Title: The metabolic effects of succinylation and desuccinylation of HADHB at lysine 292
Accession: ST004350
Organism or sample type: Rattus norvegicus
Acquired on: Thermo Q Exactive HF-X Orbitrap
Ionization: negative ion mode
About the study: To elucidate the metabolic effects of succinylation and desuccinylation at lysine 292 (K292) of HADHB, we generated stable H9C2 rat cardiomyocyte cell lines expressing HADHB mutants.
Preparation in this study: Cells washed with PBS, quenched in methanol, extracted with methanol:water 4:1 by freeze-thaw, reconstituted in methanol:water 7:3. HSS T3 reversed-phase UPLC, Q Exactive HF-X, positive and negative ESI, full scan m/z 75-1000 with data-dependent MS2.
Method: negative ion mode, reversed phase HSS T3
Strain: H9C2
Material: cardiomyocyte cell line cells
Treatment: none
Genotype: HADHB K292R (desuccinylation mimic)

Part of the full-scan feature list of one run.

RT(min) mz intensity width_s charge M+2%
7.91 355.1578 3.3e6 5 1 -
7.91 472.3474 1.5e6 23 - -
7.91 766.5438 1.2e6 4 - -
7.91 375.2584 1.1e6 8 - -
7.91 353.3054 7.5e5 20 - -
7.91 546.4187 7.2e5 3 - -
7.91 367.3206 6.9e5 10 - -
7.91 585.0161 6.1e5 12 - -
7.91 432.2776 5.5e5 4 - -
7.91 112.9362 5.3e5 5 - -
7.92 315.2539 4.2e6 5 1 -
7.92 269.2491 3.5e6 5 1 -
7.92 291.2101 2.9e6 4 - -
7.92 337.2749 2.7e6 6 1 -
7.92 325.2738 2.5e6 5 - -
7.92 369.3016 1.4e6 5 1 -
7.92 410.2020 1.2e6 5 - -
7.92 327.2898 7.8e5 8 - -
7.92 134.0462 7.6e5 8 - -
7.92 764.5191 7.1e5 16 - -
7.92 351.2896 6.3e5 14 - -
7.92 157.0860 5.7e5 12 - -
7.92 743.4844 5.4e5 5 - -
7.92 740.5227 5.4e5 5 - -
7.92 356.2636 5.4e5 6 - -
7.92 329.2321 5.2e5 10 - -
7.92 314.2779 4.9e5 7 - -
7.92 432.1517 4.6e5 5 - -
7.93 349.2519 3.8e6 3 - -
7.93 303.2319 3.4e6 5 1 -
7.93 373.2956 1.9e6 3 - -
7.93 363.2216 1.5e6 8 - -
7.93 583.0388 9.7e5 15 - -
7.93 795.5108 9.1e5 6 - -
7.93 225.0072 8.3e5 18 - -
7.93 598.4983 8.2e5 6 - -
7.93 135.8937 8.0e5 10 - -
7.93 357.0769 5.9e5 20 - -
7.93 298.2203 5.0e5 5 - -
7.94 116.0241 4.3e6 5 - -
7.94 213.0891 4.1e6 3 - -
7.94 120.0558 4.0e6 4 - -
7.94 184.0622 3.0e6 5 - -
7.94 117.0188 2.7e6 16 - -
7.94 355.2838 2.5e6 6 - -
7.94 93.0082 2.0e6 4 - -
7.94 122.0349 2.0e6 3 - -
7.94 108.0194 2.0e6 6 - -
7.94 143.0349 1.9e6 5 - -
7.94 210.0775 1.9e6 5 - -
7.94 108.0386 1.2e6 6 - -
7.94 182.0460 1.1e6 9 - -
7.94 573.4853 8.9e5 16 - -
7.94 354.3010 8.2e5 4 - -
7.94 821.5320 7.1e5 11 - -
7.94 185.0456 6.7e5 10 - -
7.94 146.0349 5.7e5 9 - -
7.94 342.2703 5.4e5 10 - -
7.96 297.0470 3.1e6 7 1 -
7.96 341.3058 1.2e6 5 - -
7.96 111.0187 8.2e5 6 - -
7.96 447.0628 7.8e5 31 - -
7.96 150.0661 4.8e5 11 - -
7.97 489.2783 3.5e6 14 1 -
7.97 149.0088 3.1e6 8 - -
7.97 224.0280 2.2e6 9 - -
7.97 721.1280 2.0e6 8 1 -
7.97 371.0643 1.6e6 8 - -
7.97 166.0394 1.2e6 11 - -
7.97 319.2643 1.1e6 3 - -
7.97 724.1314 7.1e5 6 - -
7.97 357.0134 6.8e5 11 - -
7.97 313.2214 6.3e5 4 - -
7.97 383.3519 5.5e5 21 - -
7.97 818.7584 4.6e5 5 - -
7.98 317.2247 5.0e6 4 1 28
7.98 381.1731 1.5e6 3 - -
7.98 766.5317 1.0e6 11 - -
7.98 167.0368 8.9e5 6 - -
7.98 283.1107 7.9e5 15 - -
7.98 413.2836 7.6e5 7 - -
7.99 341.2700 2.0e6 5 - -
7.99 793.1679 1.4e6 6 1 105
7.99 189.0777 6.9e5 19 - -
8.01 351.1842 4.2e6 6 1 -
8.01 327.2535 3.1e6 5 1 -
8.01 572.4836 2.1e6 16 - -
8.01 369.3360 5.4e5 8 - -
8.01 399.3108 5.2e5 4 - -
8.02 87.0078 2.2e6 11 - -
8.03 386.2725 8.8e5 13 - -
8.03 332.2672 6.9e5 5 - -
8.04 89.0234 5.3e6 8 - -
8.04 436.2016 8.8e5 5 - -
8.04 339.3259 4.0e5 18 - -
8.06 639.5579 3.1e6 4 1 -
8.06 121.0282 1.2e6 14 - -
8.06 183.0039 1.1e6 13 - -
8.06 383.3150 1.1e6 5 - -
8.06 171.1380 8.5e5 11 - -
8.06 129.0546 7.4e5 11 - -
8.06 137.0232 5.0e5 11 - -
8.06 99.0077 4.4e5 11 - -
8.07 135.0298 1.9e6 5 - -
8.07 293.2477 1.5e6 7 - -
8.07 353.2685 1.3e6 4 - -
8.07 400.2887 1.1e6 5 - -
8.07 327.2884 8.6e5 8 - -
8.07 138.0188 7.3e5 10 - -
8.07 340.2890 7.1e5 9 - -
8.07 313.2379 5.7e5 6 - -
8.07 284.2681 5.4e5 7 - -
8.07 112.0505 4.7e5 11 - -
8.08 159.0668 4.7e6 4 - -
8.08 116.0241 3.8e6 4 - -
8.08 225.0886 3.6e6 4 - -
8.08 237.0893 2.0e6 7 - -
8.08 252.1005 2.0e6 8 - -
8.08 144.0560 1.9e6 8 - -
8.08 148.0510 1.9e6 7 - -
8.08 105.0448 1.9e6 7 - -
8.08 210.0774 1.9e6 8 - -
8.08 89.0135 1.7e6 4 - -
8.08 188.0936 1.6e6 6 - -
8.08 196.0617 1.6e6 8 - -
8.08 212.0937 1.6e6 8 - -
8.08 173.0458 1.5e6 4 - -
8.08 320.2714 1.4e6 8 - -
8.08 239.1046 1.4e6 11 - -
8.08 146.0713 1.4e6 8 - -
8.08 156.0555 1.4e6 7 - -
8.08 155.0351 1.3e6 7 - -
8.08 185.0826 1.3e6 10 - -
8.08 120.0192 1.2e6 7 - -
8.08 147.0298 1.2e6 4 - -
8.08 134.0590 1.1e6 8 - -
8.08 150.0297 1.0e6 8 - -
8.08 188.0567 1.0e6 5 - -
8.08 159.0300 9.3e5 19 - -
8.08 142.0402 9.2e5 12 - -
8.08 187.0731 8.9e5 15 - -
8.08 264.0998 8.9e5 9 - -
8.08 146.0469 8.8e5 9 - -
8.08 123.0553 8.0e5 7 - -
8.08 224.0933 7.1e5 7 - -
8.08 226.0836 6.7e5 7 - -
8.08 190.0723 5.8e5 7 - -
8.08 95.0240 5.8e5 8 - -
8.08 216.0883 5.6e5 7 - -
8.08 82.0401 5.4e5 8 - -
8.08 203.0566 5.3e5 11 - -
8.08 160.0504 5.2e5 9 - -
8.08 99.0189 4.8e5 4 - -
8.08 177.0776 4.6e5 9 - -
8.08 119.0240 4.4e5 7 - -
8.09 171.0667 5.9e6 4 1 -
8.09 186.0772 5.6e6 4 - -
8.09 147.0666 4.9e6 4 1 -
8.09 92.0242 4.9e6 4 - -
8.09 121.0505 4.4e6 4 - -
8.09 213.0889 4.3e6 7 - -
8.09 134.0348 3.6e6 4 - -
8.09 198.0780 3.5e6 4 - -
8.09 109.0395 3.4e6 4 - -
8.09 205.0728 3.1e6 4 - -
8.09 91.0292 3.0e6 4 - -
8.09 163.0616 2.8e6 4 - -
8.09 122.0352 2.4e6 9 - -
8.09 184.0623 2.3e6 8 - -
8.09 158.0464 2.3e6 4 - -
8.09 124.0505 2.2e6 9 - -
8.09 143.0351 1.5e6 5 - -
8.09 211.0729 1.4e6 4 - -
8.09 161.0825 1.4e6 9 - -
8.09 104.0245 1.4e6 8 - -
8.09 173.0824 1.4e6 7 - -
8.09 169.0514 1.3e6 10 - -
8.09 175.0613 1.3e6 4 - -
8.09 200.0934 1.3e6 8 - -
8.09 183.0668 1.3e6 3 - -
8.09 174.0782 1.2e6 7 - -
8.09 161.0457 1.1e6 6 - -
8.09 149.0460 1.1e6 4 - -
8.09 136.0505 9.9e5 8 - -
8.09 134.0714 9.6e5 5 - -
8.09 146.0352 9.1e5 8 - -
8.09 199.0729 8.8e5 8 - -
8.09 187.0617 8.0e5 15 - -
8.09 202.0726 7.4e5 4 - -
8.09 96.0081 7.2e5 4 - -
8.09 123.0188 6.9e5 8 - -
8.09 158.0714 6.7e5 7 - -
8.09 200.0576 6.6e5 15 - -
8.09 135.0669 6.5e5 7 - -
8.09 164.0453 6.1e5 9 - -
8.09 82.0287 6.0e5 10 - -
8.09 178.0612 5.6e5 7 - -
8.09 138.0662 5.3e5 5 - -
8.09 229.0840 5.1e5 7 - -
8.09 187.0970 5.1e5 13 - -
